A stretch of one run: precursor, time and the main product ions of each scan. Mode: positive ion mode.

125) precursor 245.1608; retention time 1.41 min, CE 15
{203.1566, 100}, {158.0821, 92}, {181.0991, 90}, {116.0697, 87}, {154.0379, 87}, {126.1038, 81}, {167.9160, 73}, {190.0577, 67}, {137.0618, 65}, {164.9330, 60}, {144.9961, 58}, {162.0665, 54}, {142.0473, 52}, {188.9739, 52}

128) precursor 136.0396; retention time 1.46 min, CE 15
{136.0400, 100}, {122.0954, 71}, {111.0628, 50}

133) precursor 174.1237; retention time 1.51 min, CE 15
{130.1210, 100}, {118.9199, 97}, {132.0453, 86}, {138.0550, 64}, {158.0592, 64}, {174.1264, 64}, {128.0526, 64}, {133.0465, 58}, {99.9926, 56}, {125.0701, 55}, {140.0513, 49}, {118.0616, 42}, {151.9322, 42}, {136.9292, 41}

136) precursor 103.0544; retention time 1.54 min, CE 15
{103.0546, 100}

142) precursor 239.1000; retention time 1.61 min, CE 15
{196.0977, 100}, {133.9101, 35}, {168.1033, 29}, {134.8932, 26}, {144.1049, 25}, {128.1070, 25}, {197.0979, 19}, {182.0679, 18}, {198.0515, 17}, {164.0718, 17}, {196.9516, 17}, {224.0916, 17}, {124.1066, 16}, {201.9523, 15}

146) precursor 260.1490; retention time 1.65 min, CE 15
{260.1469, 100}, {144.1017, 64}, {122.0061, 54}, {117.9294, 46}, {217.1069, 44}, {100.0483, 41}, {205.0048, 41}, {201.0738, 40}, {154.0434, 38}, {101.0481, 35}, {114.0643, 33}, {192.0054, 32}, {187.7791, 30}, {130.9111, 29}

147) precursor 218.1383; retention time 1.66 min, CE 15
{130.0668, 100}, {158.0607, 46}, {132.0450, 40}, {157.0743, 24}, {157.0799, 9}, {175.0907, 8}, {147.0641, 8}, {118.9210, 8}, {133.0496, 8}, {104.0500, 7}, {131.0692, 7}, {128.0526, 6}, {123.0539, 6}, {159.0632, 6}

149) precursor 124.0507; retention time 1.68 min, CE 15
{124.0510, 100}, {122.0601, 98}

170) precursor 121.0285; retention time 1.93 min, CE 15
{121.0263, 100}, {120.0810, 25}

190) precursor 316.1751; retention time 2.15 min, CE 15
{176.9605, 100}, {109.0665, 99}, {144.0453, 70}, {114.0668, 66}, {316.1724, 64}, {172.0740, 63}, {270.1173, 61}, {195.0915, 59}, {144.1027, 55}, {137.0593, 53}, {198.0885, 53}, {118.0681, 42}, {200.0928, 42}, {137.0972, 41}

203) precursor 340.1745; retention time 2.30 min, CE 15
{246.0456, 100}, {340.1719, 83}, {165.0575, 71}, {172.0058, 58}, {107.0497, 58}, {258.0424, 57}, {164.0723, 56}, {133.0654, 53}, {105.0687, 49}, {214.0450, 47}, {237.1130, 47}, {306.0471, 46}, {264.0516, 44}, {135.0812, 39}

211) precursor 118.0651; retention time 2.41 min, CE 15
{118.0646, 100}, {116.0551, 4}, {102.4521, 3}, {112.6951, 2}

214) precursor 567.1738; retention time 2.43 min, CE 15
{237.0912, 100}, {218.0145, 52}, {178.0542, 42}, {253.0424, 39}, {279.0454, 28}, {397.0707, 28}, {489.1476, 26}, {385.0143, 23}, {391.1297, 23}, {237.1204, 23}, {392.1149, 20}, {283.0921, 19}, {154.9916, 18}, {326.9859, 18}

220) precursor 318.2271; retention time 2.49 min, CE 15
{176.9632, 100}, {261.0833, 93}, {144.0550, 76}, {201.0651, 75}, {257.1072, 75}, {118.0637, 73}, {257.0739, 72}, {125.0226, 71}, {132.0098, 70}, {195.1140, 69}, {159.0927, 67}, {223.0787, 65}, {145.0615, 64}, {139.0113, 62}

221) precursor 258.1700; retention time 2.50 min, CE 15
{151.0511, 100}, {128.0625, 77}, {156.0791, 67}, {222.1853, 58}, {161.0576, 54}, {137.0986, 52}, {149.0959, 51}, {187.0755, 51}, {198.0932, 45}, {144.1023, 41}, {211.0851, 41}, {186.0889, 40}, {174.0545, 39}, {176.9622, 39}

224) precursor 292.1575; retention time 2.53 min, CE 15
{147.0439, 100}, {215.9890, 77}, {131.0496, 52}, {178.1219, 52}, {119.0484, 47}, {176.0721, 46}, {102.0899, 42}, {232.0743, 42}, {273.2040, 41}, {292.1572, 40}, {174.0900, 39}, {208.0543, 37}, {166.9179, 36}, {165.0687, 34}

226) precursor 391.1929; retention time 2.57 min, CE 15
{259.0827, 100}, {188.0821, 49}, {214.0604, 38}, {375.1253, 18}, {117.0341, 17}, {260.0840, 12}, {161.0704, 10}, {314.1397, 9}, {144.0446, 8}, {177.0544, 8}, {187.0778, 7}, {260.0921, 6}, {200.0843, 6}, {133.0795, 6}

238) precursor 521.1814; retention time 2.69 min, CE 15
{345.1511, 100}, {177.9718, 12}, {312.0813, 12}, {330.0934, 11}, {521.1823, 10}, {346.1575, 9}, {239.1064, 8}, {273.9920, 8}, {347.1953, 7}, {178.9755, 5}, {267.1247, 5}, {244.0310, 5}, {324.9195, 4}

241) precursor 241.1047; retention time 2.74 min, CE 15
{196.0748, 100}, {151.0530, 93}, {206.1512, 85}, {147.9845, 84}, {100.0644, 72}, {134.1391, 68}, {154.0410, 68}, {159.9111, 65}, {184.1958, 65}, {223.1936, 65}, {140.8310, 59}, {158.0370, 58}, {161.9987, 58}, {181.0858, 58}

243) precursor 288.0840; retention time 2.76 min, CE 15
{149.0957, 100}, {186.0934, 91}, {103.0553, 68}, {156.1326, 67}, {146.0582, 67}, {163.9916, 66}, {117.0702, 61}, {115.0545, 58}, {132.0679, 56}, {177.0911, 56}, {147.9844, 56}, {158.0951, 55}, {173.0827, 54}, {131.0857, 52}

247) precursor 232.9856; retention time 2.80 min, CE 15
{177.1266, 100}, {121.0652, 48}, {147.0812, 47}, {105.0715, 43}, {107.0490, 40}, {133.1005, 30}, {177.1325, 22}, {133.0778, 21}, {225.7812, 21}, {119.0858, 20}, {156.0919, 20}, {217.0483, 20}, {166.0437, 19}, {220.0825, 19}

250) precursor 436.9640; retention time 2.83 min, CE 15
{263.0957, 100}, {232.9825, 68}, {137.0578, 60}, {121.0781, 56}, {261.1498, 50}, {234.9780, 46}, {251.1105, 46}, {149.9171, 45}, {333.0001, 42}, {165.0206, 41}, {249.0516, 41}, {189.0613, 40}, {235.0005, 40}, {246.9358, 40}

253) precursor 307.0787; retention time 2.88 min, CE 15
{147.9826, 100}, {163.0078, 82}, {147.0115, 48}, {226.9676, 19}, {147.0151, 17}, {181.0173, 15}, {148.0181, 10}, {164.0083, 9}, {165.9930, 8}, {165.0208, 6}, {244.9738, 6}, {162.0677, 6}, {244.9816, 4}

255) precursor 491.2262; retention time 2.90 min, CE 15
{437.1960, 100}, {243.1144, 99}, {193.0846, 92}, {207.1167, 84}, {249.0962, 80}, {323.1628, 80}, {245.1353, 74}, {153.0180, 72}, {350.1757, 70}, {377.0525, 69}, {201.0208, 59}, {163.0745, 59}, {183.0379, 58}, {197.0358, 55}

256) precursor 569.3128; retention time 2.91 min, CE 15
{569.3145, 100}, {268.1482, 75}, {418.1666, 75}, {399.1823, 71}, {242.0981, 64}, {488.1179, 61}, {233.2024, 49}, {398.1053, 49}, {249.0281, 48}, {335.1220, 48}, {508.2224, 48}, {303.0560, 46}, {408.0298, 46}, {487.1283, 46}

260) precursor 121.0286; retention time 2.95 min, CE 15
{105.3827, 100}

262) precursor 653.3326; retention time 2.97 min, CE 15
{653.3326, 100}, {580.5528, 4}, {355.9984, 3}, {340.0427, 3}, {563.8829, 2}, {522.7041, 2}, {532.0229, 2}, {532.8019, 2}, {231.0940, 2}, {358.0410, 2}, {442.1827, 2}, {303.0911, 2}, {532.1376, 2}, {555.3368, 2}

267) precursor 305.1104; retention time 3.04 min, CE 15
{224.0600, 100}, {180.0706, 53}, {209.9748, 41}, {190.1571, 40}, {226.0748, 33}, {175.0908, 29}, {178.0548, 29}, {155.0730, 27}, {173.0004, 27}, {152.0327, 24}, {145.0770, 24}, {162.9899, 23}, {224.0882, 23}, {128.0036, 23}

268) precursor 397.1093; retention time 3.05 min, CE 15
{223.0942, 100}, {221.0758, 13}, {224.0989, 12}, {221.0811, 9}, {382.1288, 9}, {251.1078, 8}, {199.0236, 8}, {358.1317, 8}, {266.0836, 7}, {180.0740, 7}, {236.0825, 6}, {299.3482, 6}, {339.0532, 6}, {175.9940, 5}

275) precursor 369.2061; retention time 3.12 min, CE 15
{369.2046, 100}, {139.0057, 80}, {180.9930, 65}, {119.0730, 62}, {193.1244, 62}, {212.0805, 61}, {333.0959, 61}, {218.0652, 56}, {223.0882, 56}, {327.1409, 48}, {205.0475, 44}, {260.0545, 41}, {159.0120, 40}, {291.0735, 39}

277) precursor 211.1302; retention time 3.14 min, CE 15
{211.1314, 100}, {203.9819, 34}, {204.8664, 32}, {165.1013, 31}, {152.0107, 29}, {195.0792, 24}, {102.9502, 23}, {140.1685, 22}, {205.8342, 21}, {167.0457, 18}, {185.7740, 18}, {134.8931, 17}, {123.0464, 16}, {201.1131, 15}

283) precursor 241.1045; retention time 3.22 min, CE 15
{159.8393, 100}, {118.0266, 86}, {205.0761, 77}, {164.0262, 75}, {187.7741, 68}, {196.9612, 65}, {133.0983, 63}, {150.0241, 63}, {103.0647, 60}, {200.2220, 60}, {209.0796, 58}, {215.1207, 58}, {109.0658, 56}, {131.8443, 56}

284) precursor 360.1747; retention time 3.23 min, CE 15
{168.0166, 100}, {260.8354, 83}, {345.7809, 44}, {151.9251, 40}, {215.0609, 40}, {224.9748, 38}, {147.1208, 33}, {187.9897, 33}, {302.0942, 33}, {158.9200, 32}, {301.1782, 31}, {279.0229, 30}, {166.1224, 30}, {360.1780, 29}

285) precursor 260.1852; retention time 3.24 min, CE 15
{177.9672, 100}, {178.9713, 88}, {177.9742, 79}, {151.9220, 62}, {224.0588, 59}, {115.0537, 56}, {167.9454, 49}, {135.0789, 45}, {159.0043, 43}, {220.1535, 43}, {119.0891, 42}, {245.1667, 42}, {128.0649, 41}, {103.0560, 40}

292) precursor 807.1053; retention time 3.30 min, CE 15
{805.1815, 100}, {727.0638, 97}, {718.2809, 87}, {209.1069, 85}, {116.9619, 78}, {727.3792, 70}, {292.1014, 60}, {713.9728, 60}, {764.8820, 57}, {598.5144, 54}, {408.2321, 49}, {493.3842, 49}, {752.2715, 48}, {597.5289, 46}

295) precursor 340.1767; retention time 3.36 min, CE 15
{128.8751, 100}, {293.1717, 84}, {170.0640, 79}, {255.1308, 78}, {130.9601, 74}, {152.0958, 71}, {200.0760, 71}, {103.1227, 67}, {273.9981, 67}, {304.2068, 64}, {321.1199, 64}, {153.0715, 62}, {148.0400, 59}, {123.9966, 57}

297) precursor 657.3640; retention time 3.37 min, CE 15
{657.3647, 100}, {569.6779, 3}, {455.2151, 3}, {573.1052, 3}, {272.1309, 2}, {392.2085, 2}, {429.0136, 2}, {377.1175, 2}, {466.0786, 2}, {231.8232, 2}, {264.0758, 2}, {250.0443, 2}, {522.1876, 2}, {225.0475, 2}

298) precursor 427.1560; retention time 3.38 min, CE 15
{251.1206, 100}, {235.1711, 58}, {252.1282, 34}, {250.1471, 33}, {295.0960, 33}, {168.1343, 32}, {269.0132, 32}, {360.3976, 32}, {267.0933, 31}, {128.0614, 29}, {286.0016, 28}, {137.0622, 28}, {206.0038, 28}, {130.0688, 27}

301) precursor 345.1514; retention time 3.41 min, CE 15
{345.1511, 100}, {160.1021, 4}, {330.7479, 3}, {121.0693, 3}, {187.0419, 3}, {186.9703, 3}, {166.9293, 2}, {292.8981, 2}, {212.0372, 2}, {267.0033, 2}, {102.8994, 2}, {177.0524, 2}, {232.1224, 2}, {303.3651, 2}

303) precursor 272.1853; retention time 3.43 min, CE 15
{132.9164, 100}, {176.9638, 77}, {144.1014, 65}, {237.0893, 65}, {147.0942, 59}, {150.0579, 58}, {112.9895, 55}, {174.7945, 50}, {156.0086, 47}, {181.0625, 41}, {220.1651, 39}, {127.0534, 38}, {200.0839, 38}, {119.0845, 37}

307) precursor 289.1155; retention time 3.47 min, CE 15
{289.1144, 100}, {105.0694, 24}, {201.1043, 21}, {149.9071, 19}, {280.9968, 16}, {157.0639, 15}, {214.8165, 15}, {162.0976, 13}, {272.2701, 13}, {193.8725, 13}, {257.0074, 13}, {227.1250, 12}, {111.0238, 12}, {137.9760, 12}

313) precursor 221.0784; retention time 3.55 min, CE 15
{221.0757, 100}, {113.8394, 79}, {111.1080, 76}, {181.9679, 68}, {129.0197, 63}, {153.8427, 63}, {135.0143, 56}, {133.9817, 55}, {140.0540, 49}, {135.9793, 48}, {139.0162, 48}, {120.0522, 47}, {207.0340, 45}, {147.8972, 44}

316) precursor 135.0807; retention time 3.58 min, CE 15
{118.9206, 100}

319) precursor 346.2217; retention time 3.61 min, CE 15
{322.7917, 100}, {346.2241, 90}, {155.0736, 66}, {139.1087, 57}, {129.0470, 56}, {144.1008, 56}, {315.1801, 51}, {139.1140, 51}, {171.2046, 48}, {227.0842, 48}, {106.0310, 47}, {269.7458, 46}, {185.1131, 43}, {131.9649, 43}

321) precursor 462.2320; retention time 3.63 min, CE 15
{462.2350, 100}, {462.2278, 44}, {412.2875, 18}, {185.1215, 15}, {248.0120, 13}, {144.1033, 13}, {153.0191, 12}, {357.1343, 12}, {336.7519, 11}, {287.0993, 10}, {286.2016, 8}, {107.0850, 8}, {329.9119, 8}, {213.8534, 8}

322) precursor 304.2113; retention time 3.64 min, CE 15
{167.0718, 100}, {209.8750, 98}, {222.0831, 95}, {151.0075, 89}, {227.0639, 87}, {152.0614, 64}, {157.0612, 64}, {157.0390, 62}, {176.0274, 61}, {228.0838, 61}, {247.0566, 61}, {129.0525, 59}, {155.0859, 57}, {180.0987, 56}

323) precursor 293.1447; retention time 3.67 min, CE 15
{168.0690, 100}, {161.0985, 85}, {175.0865, 85}, {185.0290, 83}, {179.0866, 79}, {197.1083, 71}, {132.0678, 69}, {145.9944, 69}, {165.0692, 67}, {165.9957, 67}, {194.0367, 67}, {204.0766, 67}, {186.0946, 65}, {151.9645, 63}

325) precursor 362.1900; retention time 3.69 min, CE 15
{362.1936, 100}, {362.1851, 34}, {280.0406, 33}, {159.9967, 29}, {334.0880, 29}, {300.2133, 27}, {131.0506, 27}, {210.0196, 27}, {304.1606, 25}, {326.9841, 25}, {104.9065, 24}, {119.0860, 24}, {244.8352, 24}, {292.0597, 23}

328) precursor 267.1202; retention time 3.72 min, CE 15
{170.0594, 100}, {115.0519, 93}, {167.0701, 87}, {109.9832, 83}, {174.9050, 81}, {103.0546, 73}, {115.9571, 71}, {182.9154, 62}, {145.1009, 60}, {209.1082, 60}, {192.0964, 58}, {127.0534, 54}, {143.0678, 54}, {185.0111, 54}

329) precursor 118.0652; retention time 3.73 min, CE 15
{118.0873, 100}

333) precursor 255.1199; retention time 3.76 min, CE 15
{184.0434, 100}, {198.1268, 93}, {220.1704, 88}, {167.9178, 82}, {113.9607, 79}, {154.0652, 79}, {150.9156, 75}, {128.0616, 72}, {115.0558, 71}, {122.1078, 71}, {168.0803, 71}, {216.9100, 68}, {126.9728, 66}, {121.0506, 59}

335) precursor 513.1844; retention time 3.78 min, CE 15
{216.9945, 100}, {321.1519, 86}, {120.9715, 83}, {426.1604, 83}, {207.1035, 78}, {276.0472, 78}, {326.1364, 78}, {190.0112, 68}, {245.0812, 68}, {339.1624, 68}, {302.8358, 66}, {402.0352, 63}, {278.1185, 61}, {189.0899, 59}

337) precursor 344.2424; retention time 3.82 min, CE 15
{344.2401, 100}, {162.0928, 39}, {136.9293, 37}, {253.0717, 34}, {176.1186, 34}, {161.0593, 33}, {223.1119, 29}, {105.0700, 28}, {168.0560, 27}, {204.0909, 25}, {170.0630, 24}, {233.0957, 23}, {112.8981, 22}, {185.1288, 22}

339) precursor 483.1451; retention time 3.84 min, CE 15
{307.1149, 100}, {308.1180, 25}, {309.1236, 7}, {289.1025, 6}, {483.1404, 5}

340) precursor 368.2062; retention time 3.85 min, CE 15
{193.1175, 100}, {267.0393, 72}, {192.0282, 37}, {161.0041, 35}, {244.9870, 33}, {277.9937, 33}, {138.0661, 29}, {293.1394, 29}, {140.8985, 28}, {268.8347, 28}, {331.9245, 28}, {132.9963, 26}, {272.7946, 26}, {136.9265, 26}

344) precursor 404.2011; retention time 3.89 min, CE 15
{229.0800, 100}, {404.2008, 62}, {103.0539, 41}, {136.9317, 23}, {268.0842, 22}, {102.8963, 21}, {118.9717, 21}, {201.0446, 20}, {186.0786, 19}, {198.0967, 18}, {271.2276, 17}, {285.1324, 17}, {180.0457, 16}, {307.0873, 16}

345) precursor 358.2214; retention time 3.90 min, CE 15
{279.0252, 100}, {238.9289, 95}, {253.1079, 92}, {215.0215, 80}, {124.1091, 76}, {341.1249, 69}, {175.0050, 63}, {232.0560, 59}, {238.0837, 59}, {155.9835, 56}, {180.0617, 53}, {235.0718, 52}, {233.8604, 51}, {256.0018, 51}

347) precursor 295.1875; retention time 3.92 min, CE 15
{295.1899, 100}, {146.0311, 88}, {162.0140, 71}, {142.0753, 69}, {161.9812, 69}, {248.8283, 56}, {107.0467, 54}, {178.9790, 54}, {199.1080, 49}, {132.9037, 47}, {165.0566, 44}, {179.0725, 44}, {284.1437, 44}, {108.0443, 42}

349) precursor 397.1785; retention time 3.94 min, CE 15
{308.1334, 100}, {308.1272, 64}, {309.1366, 42}, {148.0525, 29}, {316.1397, 20}, {334.1480, 20}, {397.1776, 18}, {179.0166, 18}, {223.0394, 17}, {168.1374, 15}, {145.0647, 15}, {130.0413, 11}, {317.1388, 10}, {128.1070, 10}

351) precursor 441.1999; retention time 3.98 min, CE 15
{205.0496, 100}, {165.0549, 95}, {207.1033, 38}, {441.2008, 33}, {177.0555, 29}, {189.0910, 28}, {100.0753, 25}, {137.0591, 23}, {169.1327, 22}, {153.0549, 15}, {203.1055, 15}, {262.1087, 13}, {231.1035, 13}, {100.0784, 13}

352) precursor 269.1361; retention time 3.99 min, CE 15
{153.0688, 100}, {195.1178, 85}, {166.0775, 75}, {193.0506, 75}, {157.1046, 61}, {180.0722, 59}, {211.0957, 58}, {210.0891, 48}, {241.0979, 48}, {154.8965, 46}, {153.0630, 45}, {135.0476, 45}, {158.8875, 45}, {127.0554, 43}

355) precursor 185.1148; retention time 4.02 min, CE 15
{125.0818, 100}, {108.9837, 83}, {114.0750, 83}, {175.0843, 78}, {121.0747, 70}, {134.1557, 61}, {132.9055, 56}, {139.0523, 50}, {119.9350, 41}, {103.0558, 39}, {126.1370, 39}, {181.8528, 39}, {174.1063, 39}, {153.0339, 37}

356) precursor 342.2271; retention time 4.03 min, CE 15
{342.2299, 100}, {113.1190, 51}, {327.8334, 44}, {137.0965, 42}, {163.1088, 42}, {199.1817, 41}, {254.7650, 38}, {155.0869, 35}, {236.1502, 35}, {295.0921, 32}, {330.3098, 32}, {107.0870, 32}, {199.1270, 32}, {195.0099, 31}

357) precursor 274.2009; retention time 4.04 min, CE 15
{133.9122, 100}, {171.1181, 76}, {195.9107, 68}, {149.9071, 51}, {200.9824, 50}, {260.1155, 47}, {150.9129, 41}, {167.9198, 41}, {132.9035, 39}, {135.0588, 38}, {211.0976, 38}, {170.0610, 33}, {176.0867, 32}, {180.0800, 32}

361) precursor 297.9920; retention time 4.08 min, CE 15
{153.0696, 100}, {199.0867, 75}, {185.1063, 69}, {219.0268, 65}, {233.8504, 56}, {105.0334, 55}, {166.9181, 55}, {227.9392, 53}, {168.9108, 52}, {251.0343, 52}, {226.1752, 51}, {284.1267, 49}, {136.9306, 48}, {108.0094, 45}

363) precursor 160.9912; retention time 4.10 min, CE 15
{105.0698, 100}, {130.0791, 76}, {117.0587, 39}, {143.0495, 35}, {119.0880, 27}, {127.0443, 21}

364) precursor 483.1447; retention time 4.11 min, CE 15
{216.9476, 100}, {307.1165, 70}, {160.9919, 56}, {368.0404, 50}, {373.1241, 49}, {379.1552, 48}, {419.3644, 48}, {367.0739, 47}, {388.9954, 45}, {422.3928, 45}, {448.2303, 42}, {243.0975, 40}, {163.9547, 40}, {164.9219, 39}

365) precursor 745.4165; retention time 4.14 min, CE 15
{745.4092, 100}, {478.1681, 42}, {199.0187, 32}, {689.1693, 26}, {575.1356, 25}, {656.1584, 24}, {603.1514, 23}, {674.1597, 23}, {299.0553, 22}, {315.1171, 22}, {384.0072, 20}, {434.8881, 20}, {334.6969, 19}, {589.9884, 19}

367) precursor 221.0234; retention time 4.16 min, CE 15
{176.9120, 100}, {157.9456, 62}, {152.0642, 57}, {136.9537, 55}, {178.0825, 54}, {160.9908, 51}, {179.0039, 49}, {172.0069, 48}, {182.9966, 46}, {205.1633, 45}, {215.7677, 45}, {215.9675, 45}, {121.8502, 42}, {160.0745, 41}

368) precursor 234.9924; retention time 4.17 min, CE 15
{149.9069, 100}, {132.9044, 99}, {218.1521, 55}, {149.0197, 53}, {105.0363, 52}, {149.9801, 50}, {147.0792, 47}, {187.1149, 47}, {105.0681, 45}, {145.1060, 38}, {123.0469, 36}, {220.1018, 36}, {174.0805, 35}, {189.1244, 35}

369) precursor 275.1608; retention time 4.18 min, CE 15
{201.0491, 100}, {133.9116, 41}, {149.9754, 33}, {201.0428, 30}, {150.9116, 29}, {149.9068, 29}, {155.0549, 25}, {177.0254, 24}, {105.0337, 22}, {151.0432, 20}, {172.0714, 20}, {176.0439, 19}, {177.0995, 18}, {230.1158, 17}

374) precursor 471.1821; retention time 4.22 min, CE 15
{277.1423, 100}, {297.1660, 49}, {277.1366, 25}, {295.1546, 21}, {395.9185, 14}, {458.0187, 13}, {401.1803, 10}, {133.0983, 9}, {336.0792, 9}, {227.0590, 9}, {278.1382, 9}, {425.2119, 8}, {223.1505, 8}, {196.0658, 7}

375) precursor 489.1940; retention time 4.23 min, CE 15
{313.1660, 100}, {153.0270, 89}, {117.0119, 83}, {152.9872, 70}, {246.1198, 68}, {388.0534, 64}, {444.9888, 62}, {340.1411, 60}, {140.0701, 58}, {237.0868, 58}, {269.1287, 56}, {351.1931, 56}, {179.1076, 54}, {189.0882, 54}

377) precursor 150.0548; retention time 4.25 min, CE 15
{107.0382, 100}, {126.0632, 43}, {113.9619, 37}, {103.9151, 35}, {125.0604, 33}

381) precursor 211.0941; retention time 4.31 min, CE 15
{128.0635, 100}, {125.0695, 91}, {115.0551, 68}, {114.9692, 66}, {156.0967, 66}, {150.9370, 61}, {113.9667, 59}, {106.9533, 48}, {183.0696, 43}, {194.0329, 43}, {170.0824, 36}, {208.0051, 36}, {110.9734, 34}, {125.0282, 34}

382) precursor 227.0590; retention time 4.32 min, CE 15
{215.0794, 100}, {200.1270, 94}, {127.0544, 93}, {160.9854, 89}, {142.0656, 89}, {151.9114, 88}, {166.0631, 84}, {199.0875, 84}, {150.9021, 81}, {181.1402, 81}, {144.9876, 72}, {129.0693, 67}, {111.0306, 64}, {150.0888, 62}

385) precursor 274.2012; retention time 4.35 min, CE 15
{132.9034, 100}, {133.9126, 77}, {195.9127, 73}, {144.1048, 52}, {141.0541, 51}, {200.2182, 50}, {116.9665, 47}, {151.0386, 45}, {112.0537, 42}, {131.0494, 41}, {224.9889, 41}, {160.0991, 38}, {135.1179, 37}, {149.8468, 37}

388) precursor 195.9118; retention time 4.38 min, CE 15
{124.0068, 100}, {100.0191, 97}, {113.9886, 85}, {164.0367, 73}, {135.0100, 70}, {108.0820, 55}, {113.9683, 55}, {130.0736, 47}, {154.0646, 45}, {124.8959, 40}, {105.0669, 38}, {116.9524, 37}, {140.0463, 37}, {154.9644, 37}

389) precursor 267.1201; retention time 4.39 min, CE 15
{130.0506, 100}, {125.0981, 27}, {188.0002, 26}, {132.0236, 21}, {199.0494, 21}, {168.9276, 18}, {201.0116, 16}, {149.0305, 15}, {156.8890, 14}, {147.0772, 14}, {128.0604, 13}, {190.1023, 13}, {240.0735, 12}, {118.9807, 11}

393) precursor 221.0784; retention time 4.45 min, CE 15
{157.0667, 100}, {122.0818, 65}, {136.9286, 60}, {131.9615, 58}, {121.1035, 55}, {196.0763, 55}, {123.0441, 53}, {149.0984, 45}, {170.0330, 45}, {123.0255, 40}, {129.0660, 38}, {108.0435, 37}, {165.0311, 35}, {121.0309, 32}

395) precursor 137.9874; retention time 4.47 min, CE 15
{109.0657, 100}, {115.0524, 39}

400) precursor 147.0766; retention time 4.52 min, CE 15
{107.0845, 100}, {117.0706, 96}, {135.0691, 83}, {106.0636, 78}

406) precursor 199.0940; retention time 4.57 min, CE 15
{142.0785, 100}, {184.0522, 80}, {131.0851, 67}, {141.0593, 65}, {115.9790, 63}, {104.0465, 61}, {184.0759, 61}, {137.0570, 52}, {117.9334, 51}, {157.0711, 50}, {199.0974, 48}, {100.0754, 41}, {116.9746, 37}, {117.9370, 36}

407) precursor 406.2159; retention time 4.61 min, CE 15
{221.0756, 100}, {389.0513, 93}, {233.1523, 78}, {226.0411, 76}, {406.2124, 75}, {148.9908, 52}, {387.2106, 52}, {111.9838, 51}, {312.7913, 51}, {129.0710, 49}, {192.9545, 48}, {191.8843, 45}, {311.9552, 45}, {386.0114, 45}

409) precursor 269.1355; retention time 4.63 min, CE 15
{130.0489, 100}, {168.0022, 76}, {146.8260, 62}, {185.0676, 61}, {138.0502, 59}, {269.1325, 58}, {214.9798, 58}, {153.1144, 57}, {184.9449, 54}, {121.0669, 49}, {224.2684, 49}, {154.0598, 46}, {168.0924, 46}, {229.8431, 46}

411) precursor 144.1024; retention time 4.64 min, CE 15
{144.0999, 100}, {129.7871, 54}, {115.0552, 46}, {132.9971, 31}

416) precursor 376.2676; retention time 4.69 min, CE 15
{376.2685, 100}, {260.0582, 49}, {245.0403, 40}, {366.6819, 39}, {195.0953, 35}, {168.9012, 31}, {332.0715, 29}, {342.9604, 27}, {365.1468, 24}, {208.8795, 23}, {368.2586, 22}, {159.1192, 22}, {210.2696, 21}, {279.8242, 21}

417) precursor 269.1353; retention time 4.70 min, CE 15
{148.9227, 100}, {130.0488, 84}, {168.0605, 49}, {260.8045, 49}, {100.1139, 44}, {150.9478, 43}, {198.0731, 42}, {214.0459, 42}, {194.0950, 39}, {211.0870, 34}, {166.0154, 33}, {101.9230, 31}, {133.9836, 31}, {105.0682, 30}

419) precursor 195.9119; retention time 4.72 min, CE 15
{128.0606, 100}, {113.9653, 64}, {155.0641, 62}, {142.0721, 56}, {152.0654, 56}, {155.0847, 56}, {153.0663, 51}, {157.1033, 41}, {109.9785, 41}, {194.0728, 38}

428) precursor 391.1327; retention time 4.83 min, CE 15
{197.0805, 100}, {391.1331, 92}, {277.0357, 27}, {215.1034, 26}, {213.0805, 17}, {151.0777, 13}, {197.0331, 11}, {363.8666, 10}, {374.1216, 10}, {149.0207, 10}, {159.0032, 9}, {191.0008, 8}, {106.0738, 8}, {169.0879, 8}

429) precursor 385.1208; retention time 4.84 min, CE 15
{254.8527, 100}, {277.8405, 74}, {258.9925, 72}, {246.0929, 70}, {163.9773, 67}, {101.9842, 61}, {350.9370, 61}, {270.0263, 59}, {110.0151, 57}, {226.2597, 52}, {275.1241, 50}, {111.9796, 46}, {220.8872, 46}, {293.7990, 46}

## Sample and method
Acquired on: Waters SYNAPT G2-S
